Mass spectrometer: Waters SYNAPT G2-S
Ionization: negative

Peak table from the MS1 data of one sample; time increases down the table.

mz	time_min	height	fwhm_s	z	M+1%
361.195	8.09	3.0e2	6	-	-
188.984	8.09	2.4e2	43	-	-
293.209	8.10	1.8e3	7	1	19
237.111	8.10	1.7e3	12	1	18
185.117	8.10	4.4e2	7	-	-
209.083	8.12	1.5e3	11	-	-
703.272	8.12	6.0e2	12	-	-
954.431	8.12	4.8e2	23	-	-
309.203	8.12	3.2e2	4	-	-
367.209	8.12	3.0e2	10	-	-
343.246	8.12	2.7e2	7	-	-
526.240	8.14	2.5e2	13	-	-
315.251	8.15	1.7e3	3	-	-
377.155	8.15	5.4e2	8	-	-
333.167	8.17	1.1e3	18	1	21
723.370	8.17	5.7e2	4	-	-
704.268	8.17	3.1e2	7	-	-
638.320	8.19	1.6e3	4	-	-
351.177	8.19	1.4e3	6	1	15
443.203	8.19	4.6e2	7	-	-
499.714	8.19	2.8e2	67	-	-
265.105	8.19	2.8e2	5	-	-
476.272	8.21	4.3e3	3	1	32
702.268	8.21	1.7e3	17	-	-
258.990	8.21	5.8e2	10	-	-
953.412	8.21	4.0e2	7	-	-
387.089	8.22	1.6e3	9	1	21
390.137	8.22	7.2e2	10	1	25
304.155	8.22	2.9e2	20	-	-
365.192	8.24	7.7e2	6	1	21
271.225	8.24	5.4e2	6	-	-
225.074	8.24	4.5e2	11	-	-
345.130	8.24	4.4e2	9	-	-
793.376	8.24	3.9e2	15	-	-
181.085	8.24	3.7e2	7	-	-
182.949	8.24	3.3e2	35	-	-
277.141	8.24	2.5e2	5	-	-
524.269	8.27	2.4e3	7	1	41
612.320	8.27	2.3e3	6	1	39
499.210	8.27	6.0e2	10	-	-
450.164	8.27	2.6e2	14	-	-
428.107	8.27	2.5e2	12	-	-
412.136	8.29	2.6e3	12	1	22
444.072	8.29	1.8e3	12	1	41
347.149	8.29	9.2e2	14	-	-
953.422	8.29	8.4e2	25	-	-
391.170	8.29	8.3e2	9	1	24
711.282	8.29	5.3e2	11	-	-
464.096	8.29	3.9e2	7	-	-
393.187	8.29	3.4e2	12	-	-
334.170	8.29	2.8e2	9	-	-
300.123	8.29	2.6e2	6	-	-
689.302	8.30	9.4e2	10	1	47
450.157	8.30	3.3e2	9	-	-
711.293	8.30	3.0e2	10	-	-
134.893	8.30	2.4e2	23	-	-
307.152	8.32	2.1e3	8	1	18
279.229	8.32	1.9e3	5	-	-
498.282	8.32	1.2e3	11	1	31
588.320	8.32	1.0e3	6	-	-
703.273	8.32	3.9e2	5	-	-
278.914	8.32	3.8e2	7	-	-
632.307	8.34	2.9e3	4	-	-
249.111	8.34	1.8e3	6	1	14
112.985	8.34	4.7e2	4	-	-
269.045	8.34	3.5e2	16	-	-
413.141	8.35	6.1e2	12	-	-
712.288	8.35	2.8e2	14	-	-
277.109	8.35	2.5e2	18	-	-
446.072	8.37	6.0e2	11	-	-
480.121	8.37	3.6e2	4	-	-
484.065	8.37	3.4e2	7	-	-
954.431	8.39	4.4e2	19	-	-
337.236	8.39	3.0e2	8	-	-
530.063	8.39	2.5e2	29	-	-
791.370	8.45	6.4e2	8	-	-
293.177	8.45	3.0e2	12	-	-
793.387	8.47	9.4e2	31	-	-
550.342	8.47	9.1e2	3	-	-
255.228	8.47	3.6e2	5	-	-
363.177	8.49	1.7e3	21	1	32
595.279	8.49	8.7e2	22	-	-
367.208	8.49	6.6e2	15	-	-
319.150	8.49	2.9e2	7	-	-
279.120	8.49	2.8e2	12	-	-
293.209	8.50	1.4e3	5	1	14
670.392	8.52	2.1e3	3	-	-
297.241	8.55	1.2e3	5	1	18
342.133	8.55	9.2e2	16	-	-
263.126	8.55	9.2e2	9	-	-
271.225	8.55	6.1e2	10	-	-
794.385	8.55	4.8e2	16	-	-
547.009	8.55	2.9e2	9	-	-
373.161	8.57	8.8e2	18	1	36
371.239	8.57	5.9e2	6	-	-
255.230	8.59	2.0e3	5	-	-
520.256	8.59	7.3e2	3	-	-
608.309	8.61	3.3e3	4	-	-
112.985	8.61	6.3e2	5	-	-
596.285	8.61	3.2e2	6	-	-
252.130	8.63	2.9e2	11	-	-
794.392	8.65	4.1e2	18	1	36
379.045	8.67	4.6e2	18	-	-
447.128	8.67	3.5e2	15	-	-
269.043	8.67	2.6e2	21	-	-
499.208	8.67	2.5e2	8	-	-
251.127	8.70	1.6e3	15	-	-
634.325	8.72	9.3e2	3	-	-
793.390	8.72	8.7e2	27	-	-
450.352	8.74	6.7e2	5	-	-
436.277	8.74	4.1e2	4	-	-
507.266	8.74	2.4e2	18	-	-
499.213	8.75	2.5e2	11	-	-
295.225	8.77	2.0e3	7	1	18
357.139	8.77	2.7e2	19	-	-
529.296	8.79	3.4e2	5	-	-
112.985	8.79	3.2e2	9	-	-
204.980	8.79	2.4e2	8	-	-
529.063	8.85	2.5e2	8	-	-
462.294	8.87	2.2e3	4	-	-
550.343	8.87	5.4e2	3	-	-
552.360	8.89	3.8e3	4	1	25
492.339	8.89	1.9e3	3	1	29
791.370	8.92	6.0e2	7	1	71
794.398	8.92	3.4e2	8	-	-
171.957	8.92	2.6e2	6	-	-
555.341	8.92	2.4e2	6	-	-
571.281	8.94	5.2e2	25	-	-
791.373	8.97	6.5e2	28	1	65
529.057	8.97	3.2e2	14	-	-
610.364	9.00	3.7e3	6	1	31
433.231	9.00	5.8e2	7	-	-
628.374	9.00	4.3e2	6	-	-
550.342	9.02	6.4e2	8	-	-
345.166	9.02	4.6e2	10	-	-
678.350	9.02	3.2e2	6	-	-
794.386	9.02	3.1e2	9	-	-
297.241	9.03	1.5e3	4	1	18
182.949	9.05	7.0e2	17	-	-
624.377	9.09	2.8e2	4	-	-
636.383	9.10	6.6e2	5	-	-
118.924	9.10	2.7e2	24	-	-
351.123	9.12	1.1e3	3	-	-
347.182	9.14	2.9e3	10	1	24
520.264	9.14	2.4e2	15	-	-
793.384	9.15	6.2e2	17	-	-
453.195	9.15	4.6e2	13	-	-
189.038	9.15	4.0e2	9	-	-
361.198	9.18	2.2e3	4	1	27
636.340	9.22	1.5e3	3	-	-
283.261	9.22	4.8e2	4	-	-
607.379	9.22	3.7e2	3	-	-
415.244	9.23	1.3e3	6	1	34
429.281	9.23	5.1e2	6	-	-
359.182	9.25	3.7e2	10	1	31
277.215	9.27	3.3e3	3	-	-
330.169	9.27	2.5e2	33	-	-
339.124	9.29	9.3e2	4	1	32
333.004	9.29	4.1e2	21	-	-
199.848	9.34	2.4e2	15	-	-
464.308	9.37	5.4e2	4	-	-
299.256	9.38	5.9e2	15	1	26
467.210	9.38	5.9e2	9	-	-
327.252	9.38	3.2e2	9	-	-
271.225	9.40	3.7e3	3	-	-
772.518	9.40	2.7e2	27	-	-
429.183	9.40	2.6e2	5	-	-
427.176	9.42	2.9e2	5	-	-
439.179	9.43	3.6e2	21	-	-
554.374	9.45	4.7e2	4	-	-
112.985	9.45	3.4e2	14	-	-
120.056	9.45	2.8e2	26	-	-
494.354	9.45	2.5e2	5	-	-
321.205	9.47	3.7e2	9	-	-
401.150	9.47	2.9e2	7	-	-
403.153	9.49	2.1e3	8	-	-
253.215	9.49	2.1e3	6	-	-
183.948	9.50	2.5e2	7	-	-
547.016	9.52	2.4e2	11	-	-
117.928	9.55	4.4e2	22	-	-
394.988	9.55	3.4e2	19	-	-
409.230	9.55	2.4e2	14	-	-
689.320	9.57	3.5e2	7	-	-
595.286	9.57	3.2e2	8	-	-
265.142	9.57	3.2e2	4	-	-
377.190	9.57	2.6e2	7	-	-
351.214	9.58	3.6e3	4	1	27
347.183	9.58	6.6e2	4	-	-
130.040	9.58	4.4e2	4	-	-
571.281	9.58	4.2e2	43	1	33
551.240	9.58	3.9e2	4	-	-
194.905	9.58	3.8e2	19	-	-
377.194	9.58	3.5e2	5	-	-
533.224	9.58	3.4e2	19	-	-
431.190	9.58	3.0e2	13	-	-
793.392	9.58	2.8e2	14	-	-
507.266	9.60	5.1e2	28	-	-
377.268	9.60	3.4e2	10	-	-
200.985	9.63	3.0e2	22	-	-
354.140	9.63	2.5e2	11	-	-
269.041	9.65	3.3e2	14	-	-
371.124	9.65	2.9e2	15	-	-
431.185	9.67	3.4e2	6	-	-
339.145	9.67	3.0e2	4	-	-
413.265	9.69	1.0e3	5	-	-
498.920	9.69	2.5e2	10	-	-
279.230	9.70	9.4e2	5	-	-
457.310	9.70	7.4e2	4	-	-
289.142	9.70	3.8e2	12	-	-
269.043	9.70	3.1e2	41	-	-
367.153	9.73	2.3e3	8	1	29
228.977	9.73	2.8e2	27	-	-
547.008	9.73	2.8e2	43	-	-
498.924	9.77	3.1e2	9	-	-
265.106	9.78	1.1e3	10	1	20
100.933	9.78	6.5e2	25	-	-
471.327	9.78	3.0e2	7	-	-
383.187	9.82	6.3e2	5	1	32
547.000	9.82	2.5e2	5	-	-
431.188	9.83	5.2e2	7	-	-
131.036	9.83	2.8e2	11	-	-
321.040	9.85	3.2e2	25	-	-
385.112	9.85	2.8e2	19	-	-
369.140	9.87	1.2e3	33	-	-
401.077	9.87	3.8e2	15	-	-
378.008	9.87	2.6e2	15	-	-
302.157	9.89	1.8e3	29	-	-
407.166	9.89	3.5e2	11	-	-
525.027	9.91	9.4e2	43	-	-
860.564	9.91	5.3e2	10	1	63
541.020	9.91	4.1e2	41	-	-
451.195	9.93	2.1e3	11	1	25
100.933	9.93	1.1e3	61	1	15
473.174	9.93	3.5e2	12	-	-
385.115	9.93	3.1e2	36	-	-
370.143	9.93	2.6e2	25	-	-
353.160	9.95	3.4e3	4	-	-
365.229	9.95	5.8e2	4	-	-
339.192	9.95	3.1e2	4	-	-
299.256	9.97	5.1e2	6	-	-
347.182	9.97	5.1e2	11	-	-
433.184	9.97	4.0e2	6	-	-
118.924	9.97	2.9e2	16	-	-
437.215	9.97	2.7e2	16	-	-
431.184	9.97	2.7e2	12	-	-
860.571	9.98	5.6e2	13	-	-
379.175	10.00	2.3e3	4	1	20
349.232	10.00	1.2e3	4	-	-
409.163	10.00	6.7e2	3	-	-
499.357	10.00	3.6e2	8	-	-
529.058	10.02	6.9e2	39	1	37
130.040	10.02	3.1e2	17	-	-
164.939	10.03	2.6e2	23	-	-
118.927	10.07	2.4e2	9	-	-
507.270	10.07	2.4e2	7	-	-
200.857	10.10	8.6e2	41	-	-
238.834	10.10	3.9e2	35	-	-
285.112	10.10	3.4e2	12	-	-
526.031	10.10	2.9e2	18	-	-
253.048	10.10	2.9e2	22	-	-
279.122	10.11	5.7e2	10	-	-
200.985	10.11	3.5e2	18	-	-
144.922	10.13	6.1e2	41	-	-
116.928	10.15	3.1e3	99	-	-
369.169	10.15	2.6e3	5	1	32
407.182	10.15	4.7e2	5	-	-
191.949	10.17	4.1e2	33	-	-
263.057	10.18	5.5e2	11	-	-
920.529	10.18	4.6e2	11	-	-
541.021	10.18	2.7e2	18	1	41
435.200	10.18	2.6e2	14	-	-
136.891	10.20	6.0e2	34	-	-
222.840	10.20	3.0e2	40	-	-
909.493	10.20	2.8e2	10	-	-
178.049	10.20	2.5e2	6	-	-
140.939	10.22	2.0e3	53	-	-
134.894	10.22	1.5e3	42	-	-
199.850	10.22	3.6e2	23	-	-
184.948	10.22	3.0e2	9	-	-
936.498	10.22	3.0e2	6	-	-
216.852	10.23	9.2e2	47	-	-
201.858	10.23	2.6e2	25	-	-
369.169	10.28	2.7e3	5	-	-
863.586	10.28	6.6e2	36	-	-
908.495	10.30	6.9e2	14	-	-
777.550	10.30	4.9e2	12	-	-
356.155	10.30	3.5e2	26	-	-
135.970	10.31	3.8e2	17	-	-
141.939	10.31	3.5e2	35	-	-
937.493	10.31	3.3e2	10	-	-
395.184	10.31	3.0e2	9	-	-
669.452	10.31	2.4e2	6	-	-
153.018	10.33	3.8e2	33	-	-
180.954	10.33	3.4e2	12	-	-
182.949	10.35	3.9e3	36	1	19
168.988	10.35	3.7e2	31	-	-
217.852	10.35	3.4e2	11	-	-
348.999	10.37	3.2e2	26	-	-
280.972	10.37	2.6e2	4	-	-
874.581	10.38	3.6e2	15	-	-
145.051	10.38	2.6e2	9	-	-
556.989	10.38	2.4e2	14	-	-
283.109	10.40	3.4e2	11	-	-
864.592	10.40	2.8e2	9	-	-
909.500	10.40	2.7e2	37	-	-
138.944	10.40	2.6e2	8	-	-
205.965	10.43	9.9e2	38	1	22
905.559	10.43	3.9e2	36	-	-
875.596	10.43	3.4e2	9	1	55
251.129	10.46	5.9e2	5	-	-
557.000	10.46	4.6e2	14	-	-
189.038	10.46	3.3e2	30	-	-
141.922	10.46	3.3e2	17	-	-
198.945	10.46	3.0e2	13	-	-
838.573	10.48	1.1e3	44	-	-
423.184	10.48	3.5e2	14	-	-
168.002	10.48	2.7e2	17	-	-
131.037	10.51	3.3e2	11	-	-
197.948	10.53	3.8e2	12	-	-
862.582	10.55	1.2e3	41	-	-
776.547	10.55	9.7e2	42	-	-
920.531	10.55	3.7e2	11	1	73
936.490	10.55	3.3e2	12	-	-
218.985	10.55	3.1e2	21	-	-
354.170	10.57	5.2e2	13	-	-
369.296	10.57	4.7e2	3	-	-
341.139	10.57	2.9e2	33	-	-
187.097	10.57	2.7e2	31	-	-
125.928	10.58	5.6e2	5	-	-
988.513	10.58	2.7e2	8	-	-
293.176	10.58	2.4e2	20	-	-
595.280	10.60	3.8e2	40	-	-
937.499	10.60	2.9e2	15	-	-
837.570	10.62	3.4e3	46	-	-
283.262	10.62	2.1e3	4	-	-
381.191	10.65	1.3e3	5	-	-
409.306	10.65	9.6e2	5	-	-
409.202	10.65	9.3e2	4	-	-
874.593	10.65	6.1e2	41	1	53
437.216	10.65	3.7e2	8	-	-
904.553	10.66	6.2e2	41	-	-
777.552	10.66	4.2e2	14	-	-
839.582	10.66	2.5e2	10	-	-
125.928	10.71	4.7e2	17	-	-
936.490	10.73	4.1e2	10	-	-
205.012	10.73	2.8e2	7	-	-
467.278	10.75	3.7e2	9	-	-
109.933	10.77	4.1e2	31	-	-
557.001	10.78	4.3e2	16	-	-
183.952	10.78	3.7e2	12	-	-
483.270	10.78	2.8e2	19	-	-
920.520	10.80	2.5e2	20	-	-
437.196	10.80	2.4e2	12	-	-
331.188	10.83	3.7e3	10	1	16
333.131	10.83	1.4e3	8	1	19
371.158	10.83	4.6e2	9	-	-
405.062	10.83	3.5e2	9	-	-
197.949	10.83	3.0e2	13	-	-
553.277	10.83	2.4e2	7	-	-
433.054	10.83	2.4e2	8	-	-
350.122	10.85	4.0e2	7	-	-
667.503	10.85	3.0e2	10	-	-
405.059	10.85	2.9e2	12	-	-
365.067	10.86	3.7e2	8	-	-
204.980	10.86	2.9e2	21	-	-
144.923	10.88	4.9e2	30	1	19
309.097	10.88	3.4e2	5	-	-
120.056	10.90	2.5e2	31	-	-
283.136	10.91	4.0e2	10	-	-
307.156	10.98	3.3e2	10	-	-
218.996	11.01	3.1e2	30	-	-
205.011	11.01	2.5e2	43	-	-
151.011	11.03	3.4e2	30	-	-
772.515	11.05	2.5e2	9	-	-
862.588	11.06	3.5e2	9	-	-
218.987	11.08	2.9e2	11	-	-
377.157	11.11	5.8e2	9	-	-
415.183	11.13	2.6e2	7	-	-
279.160	11.17	3.3e3	13	1	14
529.062	11.17	3.6e2	6	-	-
381.168	11.19	2.5e2	12	-	-
438.950	11.26	3.8e2	9	-	-
248.958	11.26	2.9e2	6	-	-
149.994	11.26	2.6e2	7	-	-
320.933	11.28	2.9e2	21	-	-
187.096	11.28	2.8e2	14	-	-
378.007	11.28	2.5e2	10	-	-
183.011	11.31	4.4e2	5	-	-
341.139	11.31	2.6e2	44	-	-
421.183	11.33	4.5e2	7	-	-
391.219	11.33	2.5e2	23	-	-
365.135	11.35	6.4e2	9	-	-
483.264	11.35	3.8e2	9	-	-
298.153	11.38	2.0e3	14	1	15
309.150	11.38	3.4e2	16	-	-
116.025	11.39	2.6e2	8	-	-
397.327	11.41	6.9e2	4	-	-
299.147	11.41	6.8e2	13	-	-
322.174	11.43	4.6e2	15	-	-
172.063	11.43	3.1e2	6	-	-
